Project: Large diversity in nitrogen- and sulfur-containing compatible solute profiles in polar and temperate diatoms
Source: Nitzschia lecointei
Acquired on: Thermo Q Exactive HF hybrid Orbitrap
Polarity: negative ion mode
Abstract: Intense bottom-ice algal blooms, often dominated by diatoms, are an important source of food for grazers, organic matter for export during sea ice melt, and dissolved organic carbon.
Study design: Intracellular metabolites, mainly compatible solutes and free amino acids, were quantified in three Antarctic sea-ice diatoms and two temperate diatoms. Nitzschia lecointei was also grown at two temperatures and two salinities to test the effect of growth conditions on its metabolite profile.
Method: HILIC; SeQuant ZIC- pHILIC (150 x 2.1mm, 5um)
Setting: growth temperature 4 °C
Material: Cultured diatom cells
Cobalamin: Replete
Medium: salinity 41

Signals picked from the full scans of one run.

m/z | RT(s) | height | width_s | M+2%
214.080 | 544 | 4.6e4 | 13 | -
112.998 | 545 | 1.4e5 | 85 | -
137.940 | 545 | 6.1e4 | 23 | -
94.924 | 545 | 7.5e5 | 76 | -
118.040 | 545 | 2.5e5 | 17 | -
105.045 | 545 | 1.7e5 | 14 | -
60.869 | 545 | 1.0e5 | 5 | -
216.089 | 545 | 6.7e4 | 24 | -
133.040 | 545 | 6.3e4 | 18 | -
160.051 | 545 | 6.2e4 | 17 | -
194.804 | 545 | 6.2e4 | 23 | -
128.900 | 545 | 6.0e4 | 19 | -
114.925 | 545 | 6.0e4 | 12 | -
99.007 | 545 | 3.4e4 | 12 | -
116.024 | 546 | 7.8e4 | 26 | -
119.024 | 546 | 5.3e4 | 25 | -
60.980 | 546 | 5.1e4 | 8 | -
228.070 | 546 | 3.9e4 | 6 | -
61.037 | 547 | 5.2e4 | 9 | -
99.925 | 547 | 4.0e4 | 24 | -
325.185 | 547 | 3.7e4 | 14 | -
108.056 | 547 | 3.4e4 | 19 | -
104.024 | 548 | 7.7e4 | 13 | -
73.028 | 548 | 4.3e4 | 29 | -
174.078 | 549 | 4.6e4 | 13 | -
196.801 | 549 | 4.2e4 | 5 | -
68.995 | 549 | 4.2e4 | 12 | -
65.013 | 550 | 3.2e5 | 5 | -
131.035 | 550 | 3.1e5 | 17 | -
66.009 | 550 | 1.9e5 | 6 | -
93.008 | 550 | 1.6e5 | 22 | -
60.869 | 550 | 1.3e5 | 4 | -
78.918 | 550 | 1.2e5 | 11 | -
177.078 | 550 | 1.0e5 | 14 | -
173.046 | 550 | 8.0e4 | 22 | -
146.035 | 550 | 5.9e4 | 10 | -
183.067 | 550 | 5.7e4 | 14 | -
228.089 | 550 | 4.3e4 | 5 | -
201.078 | 550 | 4.3e4 | 18 | -
108.039 | 550 | 3.4e4 | 8 | -
113.035 | 550 | 2.3e4 | 9 | -
115.075 | 551 | 6.4e4 | 15 | -
154.947 | 551 | 4.7e4 | 6 | -
123.019 | 551 | 3.8e4 | 11 | -
91.021 | 553 | 3.8e4 | 7 | -
199.970 | 554 | 4.0e4 | 10 | -
305.978 | 554 | 2.8e4 | 7 | -
115.029 | 554 | 2.7e4 | 12 | -
129.055 | 554 | 2.5e4 | 7 | -
61.003 | 555 | 5.5e4 | 13 | -
247.061 | 555 | 3.8e4 | 15 | -
111.926 | 555 | 3.5e4 | 7 | -
157.907 | 555 | 7.0e4 | 34 | -
180.859 | 555 | 4.6e4 | 14 | -
146.866 | 556 | 2.2e5 | 38 | -
328.485 | 556 | 6.9e4 | 7 | -
61.005 | 556 | 5.0e4 | 10 | -
146.035 | 556 | 3.5e4 | 8 | -
156.041 | 556 | 3.0e4 | 4 | -
123.008 | 556 | 2.6e4 | 10 | -
197.973 | 557 | 1.5e5 | 23 | -
138.019 | 557 | 5.3e4 | 32 | -
69.008 | 557 | 4.9e4 | 6 | -
140.975 | 558 | 3.2e5 | 28 | -
329.483 | 558 | 6.3e4 | 20 | -
694.668 | 558 | 4.9e4 | 14 | -
116.034 | 558 | 3.8e4 | 16 | -
183.067 | 558 | 3.7e4 | 7 | -
840.004 | 558 | 3.7e4 | 12 | -
460.994 | 558 | 3.1e4 | 7 | -
196.801 | 559 | 4.7e4 | 11 | -
166.062 | 559 | 2.9e4 | 7 | -
125.945 | 560 | 8.9e4 | 24 | -
108.919 | 560 | 5.9e4 | 34 | -
256.236 | 560 | 4.3e4 | 5 | -
178.858 | 560 | 3.8e4 | 10 | -
266.905 | 560 | 3.2e4 | 11 | -
127.943 | 560 | 3.2e4 | 14 | -
132.953 | 560 | 2.4e4 | 5 | -
144.869 | 561 | 2.1e5 | 61 | -
191.057 | 561 | 3.6e4 | 5 | -
93.044 | 561 | 3.3e4 | 9 | -
87.971 | 562 | 3.3e5 | 36 | -
161.082 | 562 | 4.3e4 | 14 | -
156.056 | 562 | 2.5e4 | 5 | -
223.074 | 562 | 2.1e4 | 7 | -
123.901 | 563 | 1.8e5 | 21 | -
182.012 | 563 | 1.1e5 | 25 | -
216.099 | 563 | 5.4e4 | 14 | -
312.909 | 563 | 5.0e4 | 8 | -
127.896 | 563 | 4.3e4 | 7 | -
288.909 | 563 | 3.7e4 | 8 | -
184.007 | 564 | 4.4e5 | 105 | -
74.939 | 564 | 3.2e5 | 42 | -
125.899 | 564 | 6.6e4 | 23 | -
127.075 | 564 | 6.0e4 | 13 | -
301.983 | 564 | 5.8e4 | 34 | -
259.130 | 564 | 3.3e4 | 4 | -
155.016 | 565 | 4.2e5 | 4 | -
61.000 | 565 | 1.9e5 | 7 | -
112.985 | 565 | 1.3e5 | 50 | -
245.115 | 565 | 8.2e4 | 14 | -
162.842 | 565 | 8.0e4 | 20 | -
303.980 | 565 | 6.4e4 | 6 | -
323.022 | 565 | 6.2e4 | 10 | -
328.169 | 565 | 3.3e4 | 9 | -
142.972 | 566 | 3.7e5 | 33 | -
195.976 | 566 | 2.7e5 | 34 | -
89.969 | 566 | 2.1e5 | 29 | -
144.969 | 566 | 1.3e5 | 28 | -
123.948 | 566 | 9.3e4 | 33 | -
356.983 | 566 | 5.8e4 | 10 | -
310.028 | 566 | 5.4e4 | 5 | -
246.982 | 566 | 5.1e4 | 5 | -
355.985 | 566 | 4.5e4 | 14 | -
99.969 | 566 | 3.2e4 | 14 | -
193.979 | 567 | 2.2e5 | 28 | -
153.525 | 567 | 1.0e5 | 17 | -
106.922 | 567 | 6.3e4 | 37 | -
103.998 | 567 | 4.2e4 | 12 | -
155.017 | 568 | 7.2e5 | 17 | -
187.097 | 568 | 3.2e5 | 22 | -
65.013 | 568 | 2.9e5 | 6 | -
136.051 | 568 | 2.2e5 | 5 | -
66.009 | 568 | 1.7e5 | 8 | -
108.019 | 568 | 1.3e5 | 6 | -
121.040 | 568 | 1.0e5 | 11 | -
152.046 | 568 | 8.8e4 | 11 | -
210.078 | 568 | 8.7e4 | 9 | -
164.839 | 568 | 7.7e4 | 20 | -
184.062 | 568 | 7.1e4 | 10 | -
160.051 | 568 | 6.5e4 | 4 | -
81.952 | 568 | 6.4e4 | 9 | -
215.346 | 568 | 5.9e4 | 7 | -
227.104 | 568 | 5.5e4 | 16 | -
120.019 | 568 | 4.9e4 | 9 | -
179.034 | 569 | 2.7e5 | 20 | -
168.012 | 569 | 2.6e5 | 20 | -
134.883 | 569 | 2.2e5 | 33 | -
105.018 | 569 | 1.9e5 | 25 | -
190.073 | 569 | 6.8e4 | 8 | -
172.007 | 569 | 6.7e4 | 16 | -
145.061 | 569 | 6.4e4 | 14 | -
100.003 | 569 | 5.6e4 | 22 | -
529.155 | 569 | 4.9e4 | 19 | -
166.835 | 569 | 4.0e4 | 10 | -
80.964 | 570 | 6.9e5 | 58 | -
216.043 | 570 | 1.3e5 | 13 | -
146.072 | 570 | 1.0e5 | 5 | -
172.028 | 570 | 8.3e4 | 9 | -
207.979 | 571 | 4.9e5 | 15 | -
168.009 | 571 | 2.4e5 | 20 | -
188.092 | 571 | 1.4e5 | 27 | -
211.001 | 571 | 7.6e4 | 9 | -
218.040 | 571 | 6.0e4 | 8 | -
133.040 | 571 | 5.3e4 | 4 | -
168.077 | 571 | 5.0e4 | 12 | -
88.039 | 571 | 4.5e4 | 12 | -
154.053 | 572 | 1.1e5 | 19 | -
242.115 | 572 | 1.0e5 | 17 | -
226.039 | 572 | 9.9e4 | 14 | -
251.071 | 572 | 8.6e4 | 13 | -
82.960 | 572 | 7.6e4 | 10 | -
140.046 | 572 | 7.3e4 | 7 | -
209.976 | 573 | 3.7e5 | 15 | -
154.511 | 573 | 1.1e5 | 14 | -
87.019 | 573 | 5.3e4 | 15 | -
171.040 | 573 | 4.9e4 | 7 | -
60.983 | 573 | 3.4e5 | 6 | -
112.922 | 573 | 1.8e5 | 53 | -
189.994 | 573 | 1.2e5 | 17 | -
148.863 | 573 | 8.5e4 | 24 | -
102.055 | 573 | 7.9e4 | 19 | -
381.141 | 573 | 6.4e4 | 13 | -
114.919 | 573 | 6.2e4 | 24 | -
389.556 | 573 | 4.1e4 | 16 | -
110.925 | 574 | 2.7e5 | 62 | -
262.933 | 574 | 9.2e4 | 10 | -
208.979 | 574 | 6.2e4 | 12 | -
224.972 | 575 | 2.1e5 | 19 | -
226.969 | 575 | 1.1e5 | 13 | -
132.029 | 575 | 7.0e4 | 11 | -
167.052 | 575 | 5.6e4 | 7 | -
121.099 | 575 | 4.7e4 | 8 | -
134.035 | 576 | 3.1e5 | 14 | -
131.035 | 576 | 3.0e5 | 7 | -
335.034 | 576 | 2.6e5 | 14 | -
193.013 | 576 | 2.2e5 | 9 | -
172.957 | 576 | 1.7e5 | 13 | -
247.941 | 576 | 1.7e5 | 12 | -
114.030 | 576 | 1.7e5 | 10 | -
99.008 | 576 | 1.4e5 | 18 | -
198.954 | 576 | 1.1e5 | 24 | -
260.936 | 576 | 1.1e5 | 13 | -
443.823 | 576 | 9.1e4 | 20 | -
157.908 | 576 | 9.1e4 | 10 | -
226.956 | 576 | 7.6e4 | 8 | -
158.039 | 576 | 7.6e4 | 7 | -
128.900 | 576 | 7.6e4 | 10 | -
185.082 | 576 | 7.3e4 | 10 | -
